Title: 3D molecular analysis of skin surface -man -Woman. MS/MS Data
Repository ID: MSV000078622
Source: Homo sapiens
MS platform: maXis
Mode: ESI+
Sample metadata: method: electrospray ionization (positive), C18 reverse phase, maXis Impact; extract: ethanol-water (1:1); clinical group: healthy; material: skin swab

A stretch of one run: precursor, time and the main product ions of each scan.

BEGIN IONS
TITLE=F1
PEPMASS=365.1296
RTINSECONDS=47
110.9765 100
346.8827 76
341.1754 60
189.0773 53
363.1537 35
END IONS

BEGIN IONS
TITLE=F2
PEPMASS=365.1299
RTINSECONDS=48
162.8974 100
284.1136 92
157.1745 90
285.9147 90
249.0584 79
363.1878 75
210.1317 62
223.0331 62
325.9238 62
247.2054 50
314.1105 48
359.9709 48
339.8018 33
END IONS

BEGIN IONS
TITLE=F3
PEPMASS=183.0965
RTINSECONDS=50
183.0982 100
159.9665 31
155.0705 23
114.9704 21
148.9774 21
118.9394 21
107.0099 19
132.9663 18
141.9737 18
181.0737 18
167.1390 17
135.0399 16
96.9707 15
147.1079 14
141.9581 12
141.9693 12
113.9611 9
END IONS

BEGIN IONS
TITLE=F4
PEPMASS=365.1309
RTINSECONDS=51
254.1602 100
252.1651 97
157.0872 83
347.0162 65
201.0005 64
255.0240 64
202.0290 62
289.1006 60
336.2742 59
302.9793 57
336.2340 41
226.9860 22
216.0295 21
312.1874 19
END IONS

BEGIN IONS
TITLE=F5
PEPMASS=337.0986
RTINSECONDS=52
135.8414 100
203.0459 93
210.1404 85
321.0732 82
236.0192 68
227.0220 67
125.0571 65
123.9645 63
151.1034 63
248.0480 60
294.0251 58
223.1015 52
248.9234 48
278.2166 48
335.1036 33
285.2185 18
END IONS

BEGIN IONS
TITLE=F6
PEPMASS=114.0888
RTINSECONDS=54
114.0906 100
96.3426 25
END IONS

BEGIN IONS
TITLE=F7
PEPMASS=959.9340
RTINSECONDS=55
957.9784 100
693.9554 60
870.3799 60
955.9614 58
958.0009 58
558.9697 55
672.9915 55
798.3818 55
754.9489 52
951.5051 52
599.2254 49
272.9434 46
712.5341 46
714.1075 46
323.9398 43
760.8887 43
415.9438 42
657.9734 37
658.9745 36
933.5223 31
718.2462 30
615.0165 28
660.9532 24
812.0892 21
396.2121 7
END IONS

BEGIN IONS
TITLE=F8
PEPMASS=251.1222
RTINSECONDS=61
251.1213 100
204.0653 46
115.9607 41
207.9303 37
132.0842 36
233.1080 35
165.0894 32
203.9914 31
229.0056 31
249.1086 31
249.1478 24
228.8677 18
209.1720 12
162.0323 5
END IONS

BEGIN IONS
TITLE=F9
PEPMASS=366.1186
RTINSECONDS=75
363.4269 100
251.1579 90
315.8768 78
314.9295 74
304.9990 72
327.0747 70
241.7935 68
280.3021 66
105.0323 64
306.8615 64
348.3152 64
361.7972 46
317.9034 40
251.2620 32
END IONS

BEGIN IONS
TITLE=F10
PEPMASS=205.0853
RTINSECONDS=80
188.0695 100
146.0614 81
187.0901 33
159.0939 29
203.1282 29
118.0620 28
130.0647 28
142.0679 26
143.0684 26
169.9089 25
189.0804 25
193.0361 25
131.0865 24
117.0585 24
166.8613 20
134.0015 18
170.0646 18
163.9406 17
144.0844 8
END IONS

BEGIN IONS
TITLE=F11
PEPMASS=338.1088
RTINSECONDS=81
338.1096 100
207.0617 58
316.9247 53
197.0471 46
249.1244 42
224.0182 39
263.0031 39
333.7206 39
225.1158 37
204.0313 33
255.0145 32
297.2385 28
257.8736 26
335.3770 21
333.8006 18
END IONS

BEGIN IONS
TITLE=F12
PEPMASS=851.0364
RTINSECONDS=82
808.0001 100
392.2170 40
675.9537 35
353.7486 33
569.9880 33
810.0491 31
677.6780 31
740.1314 30
360.1222 28
563.9786 28
802.7241 27
678.9999 25
851.0372 25
345.2464 23
593.9802 23
524.0021 21
809.0003 21
749.0492 20
810.9954 20
848.4012 20
401.8460 19
574.9979 19
718.0759 18
805.4953 16
810.0094 16
429.0680 10
808.7523 8
818.1756 7
END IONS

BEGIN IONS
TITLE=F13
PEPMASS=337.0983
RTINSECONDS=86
168.0590 100
235.1761 60
253.0098 53
313.1942 53
126.8643 51
335.2240 45
146.0598 43
297.0567 43
152.1107 43
195.0157 42
321.3195 40
269.3220 39
165.0921 38
142.1178 37
100.0783 35
237.8053 35
205.0931 34
332.9685 34
209.0110 31
274.9167 31
314.2800 31
255.9467 30
320.1966 29
138.8270 27
311.1896 27
314.1424 25
335.1839 23
144.1131 19
END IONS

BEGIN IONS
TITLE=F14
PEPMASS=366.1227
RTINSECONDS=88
343.9937 100
296.2168 77
162.1109 75
273.0684 66
345.0503 63
301.1460 58
278.0407 55
203.1367 52
211.8867 52
302.1416 45
351.2858 42
117.8891 37
251.8966 37
253.1839 25
337.7431 14
END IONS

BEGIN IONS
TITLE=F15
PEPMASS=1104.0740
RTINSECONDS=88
183.0990 100
91.9475 26
181.0899 25
423.0861 24
184.0994 20
943.9594 19
701.6686 18
950.7072 18
944.9789 17
783.1695 16
182.8673 16
994.6468 14
1028.2767 14
923.0014 13
745.8819 11
759.2810 10
474.9313 7
901.9886 7
781.7387 5
END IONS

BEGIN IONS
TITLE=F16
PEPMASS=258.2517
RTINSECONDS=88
258.2507 100
131.1093 72
113.0578 59
220.1357 51
95.0886 45
117.0909 45
239.1394 45
256.2716 44
173.7992 22
256.0072 21
END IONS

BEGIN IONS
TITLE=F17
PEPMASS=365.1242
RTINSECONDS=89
188.0660 100
128.9893 87
273.1208 67
327.2330 65
308.9324 63
339.2223 63
325.9345 55
253.0983 42
319.0897 38
315.8802 32
363.2068 25
END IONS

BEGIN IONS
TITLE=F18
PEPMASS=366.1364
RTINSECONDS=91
366.1381 100
236.1782 42
335.6941 33
243.0951 29
254.0302 27
310.9789 26
321.2230 25
175.8888 22
190.0501 21
326.0676 21
333.1608 19
196.9382 17
364.1727 14
364.0418 13
254.2047 8
361.1917 6
END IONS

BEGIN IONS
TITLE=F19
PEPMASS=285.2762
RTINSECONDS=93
285.2789 100
122.0924 63
214.2137 63
182.1574 45
236.1659 45
283.1550 43
93.0693 37
198.0094 33
283.1215 30
155.1772 29
268.1538 25
265.0146 14
247.2242 13
218.8293 12
END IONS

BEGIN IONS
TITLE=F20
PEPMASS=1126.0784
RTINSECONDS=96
205.0963 100
188.0753 59
179.0015 39
610.1301 32
146.0558 30
263.0872 30
943.3638 30
206.0978 28
683.9620 28
883.0272 27
727.8587 24
362.7824 23
417.8501 22
565.9230 22
923.0466 22
1013.8087 22
640.3924 20
499.7992 18
1124.1047 18
868.9835 18
943.9874 18
922.0165 16
575.8907 11
1024.0437 11
725.9376 9
760.9935 4
990.0201 4
END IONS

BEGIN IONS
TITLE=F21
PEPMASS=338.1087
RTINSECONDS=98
327.9534 100
332.7285 93
334.1059 89
170.9950 75
313.1445 60
334.2514 60
258.8683 56
336.2558 56
336.3470 56
183.0933 54
297.0736 53
311.1823 47
329.2487 47
287.0465 30
231.8212 12
END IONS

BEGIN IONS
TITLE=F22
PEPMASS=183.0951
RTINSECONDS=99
141.9563 100
159.9699 62
167.1005 48
111.0038 45
118.9422 43
128.9328 40
165.0920 36
116.9681 35
153.0547 33
139.9641 30
114.9534 29
97.9714 28
142.0465 27
128.0732 21
155.1202 18
143.1779 12
100.0504 6
END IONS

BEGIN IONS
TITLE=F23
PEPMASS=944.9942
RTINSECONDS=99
781.2543 100
369.1177 98
928.9244 98
938.6556 91
303.0451 84
316.7865 84
731.0297 75
507.4411 73
922.0217 73
941.2063 73
759.8457 70
291.1550 43
925.1005 41
942.6479 36
923.9567 34
375.0956 25
END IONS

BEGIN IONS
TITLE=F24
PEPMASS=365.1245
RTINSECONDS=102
290.6968 100
313.2152 98
196.1346 96
219.1711 82
301.1495 65
348.1109 65
155.9990 59
207.0617 53
217.0165 39
END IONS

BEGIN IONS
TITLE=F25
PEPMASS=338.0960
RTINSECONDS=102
141.0733 100
219.7460 98
188.0688 86
209.8376 84
312.0715 84
322.2334 80
304.0057 71
233.0747 69
222.2284 65
245.0634 45
END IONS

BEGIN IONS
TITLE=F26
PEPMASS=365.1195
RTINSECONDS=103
146.0597 100
328.1987 92
202.1733 88
336.1647 84
289.1784 69
333.2044 67
305.7224 63
262.9902 59
191.0227 57
326.1790 35
324.2552 33
230.8526 31
END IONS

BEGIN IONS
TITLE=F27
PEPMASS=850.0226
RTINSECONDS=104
807.9980 100
715.9330 42
809.0037 39
625.2414 35
736.3455 32
676.8954 31
365.1440 30
468.8953 27
313.7402 26
772.1630 26
704.7560 25
485.8939 22
808.8990 22
689.3229 22
737.0964 21
766.6201 19
803.8406 17
811.0345 14
812.5657 14
501.0099 13
739.9685 12
809.8220 12
485.7097 10
810.6661 8
315.3605 5
END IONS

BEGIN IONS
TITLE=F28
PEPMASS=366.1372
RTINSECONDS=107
313.2609 100
200.8171 64
342.1724 61
153.0645 59
209.1346 59
174.8845 58
243.0919 58
239.1298 52
340.9805 48
255.1511 46
304.8529 42
345.1832 41
364.1481 36
230.9947 32
359.9255 32
363.4230 29
259.8108 9
END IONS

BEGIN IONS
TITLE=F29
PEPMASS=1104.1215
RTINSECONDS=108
183.0990 100
226.0693 22
140.9621 21
944.0128 21
768.6768 19
992.8392 19
1011.9389 19
820.0889 18
184.1074 18
817.4178 18
922.0155 17
822.9355 17
599.9903 16
988.5792 16
1059.4701 16
873.6533 16
1021.9037 16
1024.1700 16
365.1400 15
738.8263 15
945.0324 15
957.4139 15
1011.8882 15
929.1486 15
885.9089 14
900.6318 14
185.0755 14
223.0955 14
END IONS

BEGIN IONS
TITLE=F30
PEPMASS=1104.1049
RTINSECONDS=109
183.0990 100
521.8398 14
943.9979 14
1009.8129 14
458.8350 13
844.4456 12
594.6153 12
184.1026 12
613.6918 12
181.0818 11
742.9275 11
1039.9764 11
811.0060 10
875.6547 9
770.9797 9
418.9041 8
788.7938 8
882.7307 8
186.2064 7
238.9791 6
1006.9055 5
END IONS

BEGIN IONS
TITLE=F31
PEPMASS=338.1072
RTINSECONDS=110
338.1072 100
137.0644 37
117.0154 37
298.8740 30
199.0723 26
321.0518 25
335.1837 17
332.1879 13
336.2194 11
END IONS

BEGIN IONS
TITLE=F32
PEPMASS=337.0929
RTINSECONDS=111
264.1211 100
307.1021 95
106.0649 84
262.0356 80
321.3086 73
335.2202 71
304.9155 68
281.8236 66
325.7909 64
215.1498 62
244.9855 62
112.9879 59
313.2116 59
103.0792 54
120.0774 41
318.1767 41
260.8416 25
END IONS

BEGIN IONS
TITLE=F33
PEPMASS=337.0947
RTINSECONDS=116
335.1913 100
121.0609 95
271.9676 95
333.0374 95
223.1372 93
81.0302 91
276.1654 79
319.8618 77
238.1276 72
222.9024 70
154.8328 65
315.7707 65
301.3532 58
279.1769 56
307.6814 49
END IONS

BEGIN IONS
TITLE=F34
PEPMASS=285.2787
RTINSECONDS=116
285.2787 100
270.1490 38
247.2430 37
274.0032 35
245.7244 32
251.1169 32
194.0024 29
242.1093 29
243.0609 29
261.0732 29
218.0380 26
225.1128 26
283.1605 24
243.2347 24
265.1734 23
283.2991 22
248.0637 21
265.1053 20
END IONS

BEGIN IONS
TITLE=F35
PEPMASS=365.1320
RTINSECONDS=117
365.1350 100
255.0748 11
277.1121 11
234.0631 10
256.0580 10
263.1741 9
217.0985 9
319.1324 9
250.8835 9
233.0837 9
243.1012 9
363.2598 7
173.8857 7
242.0751 7
319.2106 6
344.8727 6
319.1608 6
335.2274 6
END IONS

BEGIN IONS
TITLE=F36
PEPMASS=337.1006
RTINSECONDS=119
337.1042 100
259.0670 28
115.8792 20
333.1971 19
77.8759 19
183.1042 16
170.1528 13
303.1767 13
223.0985 13
335.1801 10
146.9703 10
293.1758 10
329.1982 6
292.3380 5
END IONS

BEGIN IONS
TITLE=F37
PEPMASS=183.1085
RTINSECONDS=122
141.9557 100
159.9672 62
139.9619 36
113.9632 31
97.9699 26
181.0710 23
158.9937 21
145.9586 20
END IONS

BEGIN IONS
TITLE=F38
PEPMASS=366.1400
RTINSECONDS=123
366.1350 100
182.0204 45
345.1980 42
289.0633 34
263.1257 34
337.1580 34
344.0710 34
273.0386 31
283.1415 29
335.3003 29
341.2435 27
311.1718 24
323.2237 17
END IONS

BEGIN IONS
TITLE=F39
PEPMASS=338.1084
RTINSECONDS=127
336.1938 100
125.8530 84
265.1279 76
293.1826 76
318.2263 73
283.2588 69
315.8519 57
336.0114 53
END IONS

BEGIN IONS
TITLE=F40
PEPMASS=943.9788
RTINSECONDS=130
659.1074 100
398.1240 93
157.0872 91
488.0725 82
866.8018 82
373.0900 71
583.2119 69
855.0052 69
711.6843 67
159.0717 62
581.9484 53
840.7888 51
736.9290 49
857.9760 47
419.3158 44
686.9423 36
902.0424 29
678.9840 24
495.1267 11
END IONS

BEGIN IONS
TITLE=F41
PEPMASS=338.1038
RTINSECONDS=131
338.1054 100
227.0041 47
161.0610 46
177.1131 45
206.8698 45
209.0052 44
336.1721 42
293.1793 39
280.2288 34
331.2165 34
316.1315 32
209.1404 26
330.2030 16
334.3426 12
END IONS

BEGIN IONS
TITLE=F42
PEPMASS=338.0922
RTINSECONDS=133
161.0963 100
320.6668 97
282.0810 86
324.2337 66
289.8117 64
132.8677 61
212.0548 61
263.0031 58
145.0823 56
279.2334 49
104.0453 46
193.9553 46
285.1648 41
334.8086 39
299.1254 25
316.1209 20
282.1411 19
END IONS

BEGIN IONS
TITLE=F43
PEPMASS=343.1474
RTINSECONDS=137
163.0754 100
341.3151 32
164.0803 29
285.1345 29
282.9172 28
95.9952 25
155.8896 25
319.0506 23
341.2332 23
327.0891 22
299.0530 19
301.0354 17
210.9606 11
166.1858 8
END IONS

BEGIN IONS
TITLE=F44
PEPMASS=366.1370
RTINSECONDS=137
366.1408 100
219.0472 18
241.0790 14
251.9565 13
216.7556 12
262.8126 12
302.1068 12
239.2284 12
327.0027 12
321.2087 11
301.1873 10
315.9369 10
307.2137 9
359.2499 7
259.2304 6
261.0603 4
END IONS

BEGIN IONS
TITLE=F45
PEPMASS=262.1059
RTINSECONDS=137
244.2197 100
223.1104 76
218.9059 71
123.0818 62
198.9740 60
244.9263 56
246.1114 40
229.1291 25
END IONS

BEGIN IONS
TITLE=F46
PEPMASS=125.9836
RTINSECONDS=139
108.9894 100
END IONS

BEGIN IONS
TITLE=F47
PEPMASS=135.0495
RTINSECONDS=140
135.0469 100
133.0788 37
END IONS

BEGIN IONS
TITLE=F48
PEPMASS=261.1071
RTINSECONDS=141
261.1104 100
223.1223 36
191.0282 35
125.0994 33
199.0610 31
219.0089 26
202.1846 21
142.0299 20
END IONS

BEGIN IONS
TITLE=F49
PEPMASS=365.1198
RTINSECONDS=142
363.1841 100
135.0030 65
216.0353 62
363.1558 56
205.0874 55
169.1988 50
328.0978 49
331.0969 49
167.0748 47
346.1566 47
362.2213 47
353.8344 46
336.9461 45
354.1190 45
188.8967 44
295.1045 41
170.8416 40
273.0190 31
346.0307 23
351.9089 23
345.8493 22
361.7063 21
353.1796 14
348.4080 13
346.0973 12
346.3010 10
97.0962 9
END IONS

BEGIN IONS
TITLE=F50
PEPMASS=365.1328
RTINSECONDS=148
365.1355 100
181.0790 16
161.9968 16
193.0802 13
358.0398 11
247.1490 11
307.2623 11
179.0838 10
257.1387 9
121.0762 6
126.9673 5
END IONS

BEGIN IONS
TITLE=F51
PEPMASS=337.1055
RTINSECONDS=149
337.1082 100
223.2798 15
197.0081 14
249.1116 14
280.8753 12
324.8143 11
239.0897 11
320.2853 10
229.7440 9
182.9371 4
225.1066 3
216.0235 3
END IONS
